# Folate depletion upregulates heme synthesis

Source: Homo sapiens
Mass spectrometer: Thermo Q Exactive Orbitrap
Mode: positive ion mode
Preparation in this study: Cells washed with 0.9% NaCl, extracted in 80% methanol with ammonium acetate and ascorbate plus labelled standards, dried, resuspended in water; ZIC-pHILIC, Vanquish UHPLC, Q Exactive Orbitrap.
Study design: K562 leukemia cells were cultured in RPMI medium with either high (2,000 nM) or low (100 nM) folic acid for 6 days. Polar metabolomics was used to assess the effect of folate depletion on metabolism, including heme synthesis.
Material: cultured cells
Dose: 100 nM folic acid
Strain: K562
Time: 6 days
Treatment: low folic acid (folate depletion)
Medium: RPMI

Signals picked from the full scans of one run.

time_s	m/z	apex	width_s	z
639	306.083	1.2e5	13	-
639	285.024	1.2e5	13	-
639	328.065	1.1e5	22	-
641	177.051	1.0e6	13	-
641	283.019	4.5e5	20	-
641	288.072	3.1e5	15	-
641	509.092	2.2e5	26	-
641	182.045	2.2e5	39	-
641	176.962	2.2e5	13	-
641	315.034	2.0e5	17	-
641	116.034	1.8e5	20	-
641	664.809	1.7e5	11	-
641	225.040	1.5e5	46	-
641	227.055	1.4e5	100	-
641	332.061	1.1e5	17	-
641	185.056	1.1e5	17	-
641	283.056	1.1e5	11	-
641	448.109	1.0e5	11	-
641	205.046	1.0e5	9	-
643	362.072	1.0e6	20	1
643	335.074	9.6e5	13	1
643	372.104	8.9e5	15	1
643	196.082	5.6e5	15	-
643	128.034	2.6e5	91	-
643	357.056	2.2e5	13	-
643	142.948	1.8e5	15	-
643	226.180	1.7e5	397	-
643	452.134	1.4e5	15	-
643	254.087	1.4e5	17	-
643	109.029	1.3e5	13	-
643	109.076	1.3e5	15	-
643	214.180	1.1e5	253	-
643	328.114	1.1e5	13	-
643	290.146	1.1e5	15	-
643	198.040	1.0e5	20	-
643	313.066	1.0e5	13	-
643	270.061	1.0e5	11	-
643	284.098	9.4e4	11	-
645	618.074	6.9e5	26	-
645	617.949	6.0e5	24	-
